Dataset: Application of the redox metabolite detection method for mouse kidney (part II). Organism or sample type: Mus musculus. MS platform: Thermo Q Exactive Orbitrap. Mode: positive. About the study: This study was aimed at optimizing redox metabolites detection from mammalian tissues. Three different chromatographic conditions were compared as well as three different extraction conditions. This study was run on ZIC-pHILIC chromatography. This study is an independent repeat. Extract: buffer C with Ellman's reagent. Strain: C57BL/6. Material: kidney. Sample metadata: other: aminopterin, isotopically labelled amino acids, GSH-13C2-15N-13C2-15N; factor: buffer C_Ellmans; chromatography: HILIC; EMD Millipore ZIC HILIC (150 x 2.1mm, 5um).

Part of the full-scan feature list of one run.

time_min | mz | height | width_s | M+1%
2.98 | 144.982 | 1.8e6 | 31 | -
2.98 | 206.066 | 9.9e5 | 13 | -
3.03 | 180.065 | 1.2e6 | 18 | -
3.06 | 146.980 | 9.5e5 | 37 | -
3.10 | 123.055 | 9.2e7 | 6 | -
3.10 | 155.081 | 1.4e6 | 19 | -
3.10 | 102.055 | 9.6e5 | 13 | -
3.15 | 123.050 | 9.5e5 | 7 | -
3.18 | 148.043 | 4.2e6 | 7 | -
3.18 | 366.212 | 1.3e6 | 23 | 18
3.18 | 284.196 | 7.3e5 | 51 | 19
3.18 | 516.426 | 6.8e5 | 92 | -
3.23 | 123.055 | 1.8e8 | 10 | 7
3.23 | 74.096 | 1.3e7 | 29 | -
3.23 | 477.950 | 3.6e6 | 26 | 18
3.23 | 124.052 | 1.3e6 | 13 | -
3.28 | 153.066 | 6.0e6 | 10 | 8
3.28 | 148.043 | 4.8e6 | 12 | 6
3.35 | 451.265 | 9.2e5 | 15 | 24
3.35 | 278.150 | 6.9e5 | 15 | -
3.37 | 250.093 | 8.0e6 | 16 | 11
3.37 | 246.170 | 3.0e6 | 20 | 13
3.40 | 474.009 | 2.0e7 | 16 | 18
3.40 | 427.117 | 1.3e6 | 20 | 21
3.42 | 233.092 | 8.5e5 | 20 | 17
3.47 | 466.907 | 5.6e6 | 15 | 18
3.47 | 878.878 | 2.1e6 | 13 | 36
3.47 | 226.143 | 1.9e6 | 26 | 11
3.47 | 873.923 | 8.8e5 | 16 | 36
3.49 | 445.978 | 1.3e8 | 23 | 17
3.49 | 450.933 | 8.6e6 | 15 | 17
3.52 | 846.906 | 1.9e6 | 12 | 37
3.64 | 185.092 | 7.4e6 | 19 | 9
3.66 | 239.175 | 9.8e5 | 20 | -
3.71 | 413.137 | 8.8e5 | 32 | -
3.71 | 319.138 | 7.3e5 | 26 | -
3.83 | 815.937 | 2.5e6 | 71 | -
3.88 | 232.154 | 1.5e7 | 20 | 11
3.93 | 413.983 | 2.3e6 | 30 | -
4.00 | 442.037 | 7.9e6 | 33 | 21
4.00 | 417.004 | 5.6e6 | 30 | -
4.00 | 414.043 | 1.3e6 | 20 | -
4.02 | 810.981 | 4.3e6 | 23 | 62
4.02 | 257.076 | 2.1e6 | 32 | 13
4.10 | 268.104 | 5.5e7 | 26 | 10
4.10 | 269.101 | 7.6e5 | 25 | -
4.12 | 413.977 | 3.1e6 | 27 | -
4.17 | 414.006 | 4.3e8 | 29 | 17
4.17 | 809.978 | 1.2e7 | 22 | -
4.17 | 378.968 | 2.1e6 | 29 | -
4.19 | 418.009 | 8.0e5 | 29 | -
4.26 | 172.097 | 1.8e6 | 23 | -
4.29 | 190.107 | 1.0e6 | 26 | 12
4.29 | 210.043 | 9.2e5 | 14 | -
4.31 | 418.961 | 1.0e7 | 71 | 16
4.31 | 217.118 | 8.5e5 | 17 | 10
4.34 | 398.977 | 1.4e6 | 15 | 16
4.36 | 814.934 | 7.0e6 | 71 | -
4.36 | 275.015 | 4.0e6 | 15 | 9
4.36 | 434.935 | 3.8e6 | 81 | 18
4.36 | 257.113 | 1.7e6 | 19 | 14
4.36 | 816.932 | 1.7e6 | 71 | 32
4.39 | 220.118 | 2.4e7 | 17 | 10
4.39 | 180.087 | 2.6e6 | 38 | 6
4.43 | 136.062 | 1.2e7 | 9 | -
4.43 | 139.050 | 1.5e6 | 16 | 7
4.53 | 136.062 | 1.5e7 | 12 | 6
4.53 | 289.055 | 1.3e6 | 20 | 13
4.53 | 176.092 | 9.5e5 | 22 | -
4.70 | 166.073 | 7.2e5 | 20 | -
4.75 | 158.118 | 4.3e6 | 7 | -
4.77 | 114.066 | 1.7e7 | 19 | 5
4.77 | 218.139 | 9.8e6 | 20 | 11
4.77 | 337.031 | 9.1e5 | 64 | -
4.80 | 416.111 | 4.1e6 | 25 | 21
4.82 | 141.066 | 1.8e6 | 25 | 7
4.87 | 158.118 | 9.0e6 | 7 | -
4.92 | 166.086 | 3.8e7 | 19 | 10
4.92 | 120.081 | 1.1e7 | 20 | 8
4.92 | 176.113 | 7.8e6 | 20 | -
4.92 | 212.095 | 3.3e6 | 61 | 7
4.92 | 413.138 | 2.2e6 | 23 | 19
4.92 | 129.105 | 1.8e6 | 20 | -
4.92 | 301.049 | 1.6e6 | 36 | -
4.92 | 113.035 | 1.6e6 | 20 | -
4.92 | 245.077 | 8.4e5 | 20 | 12
4.97 | 159.121 | 8.7e5 | 20 | -
4.99 | 137.046 | 3.6e7 | 6 | 9
5.02 | 144.982 | 1.4e6 | 89 | -
5.02 | 201.087 | 1.0e6 | 34 | 10
5.02 | 229.154 | 8.3e5 | 19 | 11
5.09 | 302.125 | 2.2e6 | 13 | 14
5.12 | 159.028 | 3.5e6 | 7 | -
5.12 | 138.043 | 2.3e6 | 9 | 6
5.12 | 148.060 | 2.1e6 | 29 | 6
5.12 | 427.074 | 1.0e6 | 23 | -
5.14 | 137.040 | 1.1e6 | 10 | -
5.16 | 137.040 | 1.3e6 | 19 | -
5.19 | 182.104 | 1.1e7 | 20 | 7
5.19 | 255.091 | 6.8e5 | 23 | -
5.21 | 137.046 | 1.8e8 | 18 | 6
5.21 | 273.084 | 2.5e6 | 18 | 10
5.26 | 137.050 | 7.2e5 | 20 | -
5.29 | 148.060 | 1.5e6 | 38 | -
5.31 | 159.028 | 5.7e6 | 16 | 6
5.31 | 295.066 | 2.3e6 | 18 | 10
5.36 | 175.002 | 8.7e5 | 25 | -
5.43 | 401.251 | 7.4e5 | 22 | 22
5.46 | 268.140 | 1.6e6 | 15 | 12
5.56 | 121.072 | 5.7e6 | 19 | 2
5.58 | 144.102 | 2.1e7 | 21 | 7
5.58 | 262.165 | 5.1e6 | 21 | 12
5.60 | 132.102 | 1.4e7 | 21 | 6
5.60 | 86.096 | 2.0e6 | 22 | 6
5.70 | 74.096 | 5.1e6 | 7 | -
5.80 | 76.076 | 1.5e6 | 19 | -
5.83 | 162.076 | 1.8e8 | 23 | 7
5.83 | 130.050 | 1.3e7 | 23 | 5
5.83 | 119.090 | 4.4e6 | 4 | -
5.83 | 202.119 | 8.2e5 | 22 | -
5.83 | 184.058 | 6.8e5 | 25 | -
5.85 | 116.071 | 6.3e6 | 13 | 7
5.85 | 145.049 | 5.1e6 | 16 | 7
5.85 | 84.044 | 1.7e6 | 23 | -
5.90 | 204.123 | 1.5e8 | 20 | 10
5.90 | 193.155 | 1.1e6 | 13 | -
5.92 | 430.157 | 1.0e7 | 19 | -
5.92 | 116.071 | 6.1e6 | 10 | -
5.95 | 118.081 | 2.4e6 | 18 | -
5.97 | 367.005 | 9.9e5 | 23 | -
6.00 | 314.146 | 4.1e6 | 26 | 15
6.00 | 145.049 | 4.1e6 | 7 | -
6.00 | 431.161 | 2.0e6 | 19 | 17
6.00 | 198.087 | 1.7e6 | 10 | -
6.00 | 130.159 | 1.2e6 | 81 | -
6.00 | 118.120 | 1.2e6 | 15 | -
6.00 | 219.097 | 1.1e6 | 9 | -
6.00 | 472.125 | 1.0e6 | 28 | 23
6.02 | 137.046 | 7.1e7 | 25 | 6
6.02 | 269.088 | 4.3e7 | 22 | 11
6.02 | 307.044 | 2.2e6 | 32 | 13
6.02 | 537.169 | 1.8e6 | 18 | 18
6.02 | 138.043 | 1.0e6 | 25 | -
6.04 | 118.086 | 6.9e8 | 12 | 5
6.04 | 235.165 | 9.3e6 | 15 | 11
6.04 | 559.151 | 3.1e6 | 19 | 24
6.04 | 141.066 | 8.0e5 | 9 | -
6.07 | 132.102 | 1.0e7 | 18 | -
6.07 | 291.070 | 8.0e6 | 31 | 12
6.07 | 74.096 | 5.4e6 | 12 | -
6.07 | 139.119 | 2.6e6 | 16 | -
6.07 | 86.096 | 1.9e6 | 18 | -
6.09 | 119.083 | 2.4e6 | 19 | 7
6.09 | 118.052 | 1.5e6 | 18 | -
6.09 | 118.078 | 9.2e5 | 12 | -
6.12 | 118.082 | 5.0e6 | 12 | -
6.14 | 118.121 | 1.2e6 | 19 | -
6.17 | 473.178 | 1.3e6 | 12 | 22
6.19 | 119.092 | 7.7e5 | 21 | -
6.22 | 150.058 | 1.4e7 | 16 | 5
6.22 | 205.097 | 7.6e6 | 19 | 12
6.22 | 188.071 | 3.8e6 | 19 | 12
6.22 | 156.072 | 3.7e6 | 16 | -
6.22 | 133.032 | 1.9e6 | 15 | 6
6.22 | 192.050 | 1.5e6 | 42 | -
6.29 | 248.149 | 1.3e7 | 19 | 13
6.29 | 74.096 | 5.0e6 | 100 | -
6.29 | 189.087 | 4.9e6 | 15 | 8
6.29 | 211.069 | 8.9e5 | 13 | -
6.31 | 204.044 | 4.5e6 | 152 | 7
6.39 | 393.169 | 8.0e5 | 16 | 19
6.41 | 139.050 | 1.9e6 | 15 | 7
6.49 | 138.055 | 1.2e7 | 19 | 7
6.56 | 187.037 | 3.5e6 | 15 | 5
6.56 | 157.061 | 2.8e6 | 16 | 6
6.56 | 204.087 | 2.1e6 | 25 | 8
6.56 | 244.093 | 1.8e6 | 21 | 9
6.56 | 113.000 | 1.6e6 | 15 | -
6.56 | 222.097 | 1.2e6 | 22 | -
6.56 | 209.019 | 1.1e6 | 15 | 5
6.56 | 112.051 | 8.6e5 | 18 | -
6.64 | 244.079 | 1.1e6 | 33 | -
6.76 | 261.144 | 1.4e6 | 18 | 11
6.79 | 226.026 | 1.6e6 | 81 | 7
6.81 | 152.057 | 1.2e6 | 46 | -
6.84 | 282.119 | 8.3e5 | 22 | 10
6.86 | 148.097 | 7.0e5 | 19 | 7
6.89 | 104.071 | 3.5e6 | 21 | 4
6.91 | 155.010 | 1.9e6 | 18 | -
6.96 | 127.050 | 7.4e5 | 18 | 6
7.01 | 616.177 | 2.2e6 | 98 | 41
7.04 | 130.086 | 2.4e6 | 21 | 6
7.06 | 170.092 | 3.7e7 | 21 | 8
7.06 | 120.066 | 3.2e6 | 27 | 5
7.09 | 304.175 | 4.5e6 | 16 | 16
7.09 | 124.087 | 1.8e6 | 21 | 7
7.09 | 124.100 | 1.1e6 | 19 | -
7.11 | 72.081 | 1.2e6 | 19 | -
7.16 | 350.977 | 7.3e5 | 21 | -
7.19 | 306.081 | 9.3e5 | 24 | 13
7.21 | 244.094 | 3.8e6 | 16 | 7
7.21 | 284.099 | 2.9e6 | 21 | 12
7.31 | 786.165 | 3.5e6 | 16 | 32
7.34 | 885.135 | 8.7e5 | 15 | 41
7.39 | 394.164 | 1.0e6 | 15 | 19
7.41 | 116.071 | 4.7e7 | 16 | 6
7.41 | 122.084 | 1.0e7 | 18 | -
7.41 | 133.061 | 2.2e6 | 10 | 5
7.41 | 115.050 | 1.4e6 | 16 | -
7.41 | 70.065 | 9.5e5 | 18 | -
7.41 | 171.113 | 8.2e5 | 276 | -
7.41 | 206.045 | 7.8e5 | 19 | 17
7.41 | 225.072 | 7.4e5 | 24 | 10
7.46 | 556.082 | 2.9e6 | 15 | 20
7.48 | 160.097 | 1.6e6 | 18 | 7
7.51 | 133.061 | 1.9e6 | 7 | 6
7.53 | 182.081 | 1.1e7 | 19 | 10
7.53 | 192.108 | 2.5e6 | 21 | -
7.53 | 189.123 | 1.7e6 | 18 | 9
7.53 | 165.055 | 1.6e6 | 21 | 10
7.53 | 136.076 | 1.1e6 | 19 | 13
7.53 | 198.089 | 9.0e5 | 18 | -
7.58 | 236.014 | 1.1e6 | 27 | 7
7.71 | 162.112 | 4.6e7 | 4 | -
7.71 | 143.081 | 2.4e6 | 18 | 6
7.71 | 146.081 | 2.3e6 | 18 | 8
7.78 | 161.092 | 1.5e6 | 16 | -
7.81 | 376.027 | 1.2e7 | 33 | 15
7.81 | 229.154 | 9.4e5 | 16 | 10
7.83 | 74.096 | 4.9e6 | 10 | -
7.83 | 162.057 | 7.2e5 | 6 | -
7.86 | 304.139 | 2.8e6 | 16 | 18
7.88 | 290.159 | 4.9e6 | 13 | 16
7.90 | 371.113 | 4.2e6 | 15 | 14
7.90 | 398.009 | 3.7e6 | 35 | 15
7.90 | 163.109 | 2.3e6 | 16 | -
7.90 | 276.196 | 1.0e6 | 162 | -
7.90 | 147.022 | 9.7e5 | 31 | -
7.90 | 203.066 | 6.9e5 | 18 | -
7.93 | 162.112 | 6.0e8 | 15 | 7
7.98 | 162.121 | 1.7e6 | 16 | -
8.00 | 160.133 | 8.2e7 | 16 | 8
8.00 | 162.058 | 1.1e6 | 13 | -
8.00 | 162.101 | 1.0e6 | 16 | -
8.00 | 362.969 | 7.9e5 | 21 | -
8.00 | 198.089 | 7.0e5 | 16 | -
8.00 | 413.983 | 6.9e5 | 35 | -
8.03 | 385.129 | 1.2e7 | 16 | 15
8.03 | 146.117 | 1.1e7 | 16 | 8
8.08 | 175.108 | 9.2e6 | 16 | 7
8.08 | 637.004 | 1.8e6 | 15 | 28
8.08 | 247.129 | 1.2e6 | 13 | 16
8.08 | 129.066 | 1.0e6 | 15 | -
8.10 | 300.994 | 1.0e6 | 18 | -
8.10 | 166.053 | 7.7e5 | 16 | -
8.12 | 319.005 | 4.7e7 | 18 | 10
8.12 | 247.057 | 2.3e6 | 15 | 8
8.12 | 340.987 | 2.1e6 | 16 | 11
8.12 | 343.161 | 1.1e6 | 16 | -
8.12 | 356.961 | 8.6e5 | 15 | -
8.12 | 261.144 | 8.4e5 | 15 | -
8.15 | 269.039 | 8.5e5 | 16 | -
8.15 | 334.186 | 7.0e5 | 13 | 18
8.20 | 365.174 | 7.9e5 | 15 | -
8.22 | 259.092 | 1.9e6 | 16 | 13
8.25 | 192.050 | 5.8e6 | 25 | 6
8.25 | 212.095 | 4.5e6 | 150 | -
8.25 | 574.095 | 3.8e6 | 12 | 20
8.25 | 314.182 | 1.7e6 | 15 | 13
8.25 | 194.118 | 7.4e5 | 169 | -
8.30 | 276.144 | 6.5e6 | 13 | 12
8.30 | 304.086 | 7.9e5 | 21 | -
8.32 | 118.086 | 5.3e6 | 16 | 6
8.32 | 395.133 | 2.8e6 | 15 | 13
8.32 | 394.137 | 7.6e5 | 15 | -
8.37 | 183.086 | 4.6e6 | 18 | 7
8.37 | 165.076 | 8.6e5 | 18 | 8
8.40 | 205.068 | 6.7e7 | 21 | 7
8.40 | 309.042 | 2.2e6 | 21 | -
8.40 | 262.128 | 1.6e6 | 13 | 12
8.40 | 129.055 | 7.4e5 | 18 | 7
8.42 | 387.147 | 1.4e6 | 13 | -
8.42 | 221.042 | 1.1e6 | 22 | -
8.52 | 241.129 | 8.6e6 | 16 | 10
8.52 | 248.113 | 2.8e6 | 13 | 10
8.54 | 200.103 | 9.0e5 | 18 | 8
8.57 | 176.128 | 9.7e5 | 15 | 8
8.57 | 174.087 | 8.8e5 | 18 | 7
8.57 | 144.982 | 8.0e5 | 40 | -
8.59 | 214.032 | 1.3e6 | 16 | 7
8.59 | 141.999 | 1.2e6 | 15 | -
8.59 | 263.073 | 1.0e6 | 16 | 10
8.59 | 234.077 | 9.8e5 | 22 | -
8.59 | 219.097 | 9.0e5 | 18 | 10
8.62 | 286.139 | 2.8e6 | 18 | 11
8.62 | 232.043 | 1.8e6 | 18 | -
8.62 | 205.118 | 6.9e5 | 15 | -
8.64 | 191.103 | 2.4e6 | 15 | 9
8.67 | 203.053 | 8.8e6 | 15 | 6
8.69 | 383.116 | 2.7e6 | 12 | 14
8.69 | 351.158 | 1.4e6 | 16 | 15
8.69 | 198.097 | 1.3e6 | 28 | -
8.69 | 307.026 | 1.1e6 | 16 | 10
8.69 | 125.076 | 7.6e5 | 15 | -
8.69 | 219.026 | 7.6e5 | 12 | -
8.69 | 229.118 | 7.1e5 | 77 | -
8.72 | 441.163 | 5.9e7 | 13 | 21
8.72 | 120.066 | 7.3e6 | 16 | 5
8.72 | 132.066 | 1.4e6 | 4 | -
8.72 | 391.101 | 7.9e5 | 13 | 12
8.74 | 156.077 | 3.8e7 | 12 | 7
8.74 | 165.088 | 4.8e6 | 12 | -
8.74 | 355.068 | 2.5e6 | 13 | 11
8.77 | 666.132 | 1.9e6 | 13 | 24
8.77 | 110.071 | 1.1e6 | 12 | -
8.79 | 132.066 | 3.5e6 | 6 | -
8.84 | 280.092 | 2.1e7 | 16 | 8
8.84 | 90.055 | 1.6e7 | 6 | -
8.84 | 362.083 | 5.2e6 | 10 | 12
8.84 | 336.087 | 4.7e6 | 15 | 10
8.84 | 296.066 | 2.2e6 | 12 | -
8.84 | 446.159 | 2.2e6 | 7 | -
8.84 | 306.154 | 1.8e6 | 13 | -
8.84 | 263.146 | 1.7e6 | 13 | -
8.84 | 98.984 | 7.8e5 | 6 | -
8.86 | 132.077 | 4.1e8 | 20 | -
8.86 | 284.106 | 4.2e6 | 15 | -
8.86 | 125.000 | 3.5e6 | 7 | -
8.86 | 537.195 | 1.6e6 | 9 | -
8.86 | 361.087 | 1.2e6 | 10 | -
8.86 | 344.147 | 8.0e5 | 10 | -
8.89 | 126.022 | 8.7e6 | 6 | -
8.91 | 262.102 | 3.2e6 | 13 | -
8.94 | 90.055 | 1.7e7 | 14 | -
8.94 | 133.080 | 1.7e7 | 20 | 10
8.94 | 258.156 | 1.8e6 | 22 | -
8.94 | 247.129 | 1.8e6 | 19 | -
8.94 | 98.984 | 1.6e6 | 10 | -
8.94 | 86.096 | 1.2e6 | 6 | -
8.94 | 132.036 | 8.5e5 | 13 | -
8.96 | 515.213 | 2.6e7 | 13 | 18
8.96 | 389.179 | 1.3e7 | 14 | 13
8.96 | 258.092 | 8.7e6 | 16 | -
8.96 | 74.096 | 5.5e6 | 63 | -
8.96 | 133.074 | 4.8e6 | 19 | -
8.96 | 132.082 | 2.8e6 | 20 | -
8.96 | 132.081 | 2.2e6 | 19 | -
8.96 | 132.070 | 1.4e6 | 10 | -
8.96 | 441.131 | 1.3e6 | 20 | -
8.96 | 487.198 | 1.1e6 | 16 | -
8.96 | 132.117 | 8.0e5 | 20 | -
8.99 | 184.073 | 3.8e6 | 19 | -
8.99 | 114.066 | 2.2e6 | 19 | -
8.99 | 283.109 | 1.1e6 | 16 | -
8.99 | 261.605 | 1.1e6 | 16 | -
8.99 | 258.563 | 8.8e5 | 14 | -
9.01 | 258.110 | 2.8e9 | 20 | 9
9.01 | 259.107 | 7.6e6 | 19 | -
9.01 | 442.128 | 5.0e6 | 22 | 17
9.01 | 136.061 | 9.5e5 | 6 | -
9.01 | 370.052 | 8.2e5 | 17 | -
9.03 | 104.107 | 8.8e6 | 13 | -
9.03 | 125.000 | 6.7e6 | 14 | -
9.03 | 605.173 | 2.6e6 | 12 | 26
9.03 | 71.073 | 1.9e6 | 16 | -
9.03 | 127.020 | 6.8e5 | 22 | -
9.06 | 258.124 | 1.6e7 | 19 | -
9.06 | 258.121 | 1.0e7 | 17 | -
9.06 | 258.002 | 3.3e6 | 19 | -
9.08 | 258.098 | 1.7e7 | 20 | -
9.08 | 230.095 | 1.0e7 | 29 | 10
9.08 | 258.128 | 5.8e6 | 20 | -
9.08 | 258.132 | 3.1e6 | 19 | -
9.08 | 166.062 | 8.1e5 | 19 | -
9.11 | 129.066 | 1.5e6 | 16 | -
9.11 | 695.132 | 1.1e6 | 10 | -
9.11 | 105.110 | 7.4e5 | 26 | -
9.13 | 348.070 | 1.1e8 | 14 | 10
9.13 | 177.039 | 1.7e7 | 20 | 9
9.13 | 141.018 | 3.1e6 | 19 | -
9.13 | 194.066 | 2.6e6 | 19 | -
9.13 | 143.048 | 2.5e6 | 10 | -
9.13 | 598.100 | 1.1e6 | 12 | -
9.13 | 378.084 | 8.4e5 | 20 | -
9.13 | 304.150 | 8.2e5 | 14 | -
9.13 | 723.114 | 7.7e5 | 10 | -
9.15 | 253.033 | 1.3e6 | 16 | -
9.18 | 126.022 | 1.3e8 | 19 | 2
9.18 | 251.036 | 1.4e7 | 14 | -
9.18 | 501.066 | 2.8e6 | 14 | -
9.18 | 376.051 | 1.6e6 | 13 | -
9.18 | 170.058 | 1.5e6 | 12 | -
9.18 | 626.081 | 1.1e6 | 14 | 29
9.18 | 426.048 | 9.6e5 | 10 | -
9.18 | 170.096 | 9.2e5 | 575 | -
9.20 | 148.004 | 2.3e6 | 20 | -
9.20 | 136.062 | 2.0e6 | 20 | -
9.20 | 229.118 | 1.4e6 | 12 | -
9.20 | 773.078 | 1.4e6 | 12 | 21
9.20 | 127.021 | 1.1e6 | 14 | -
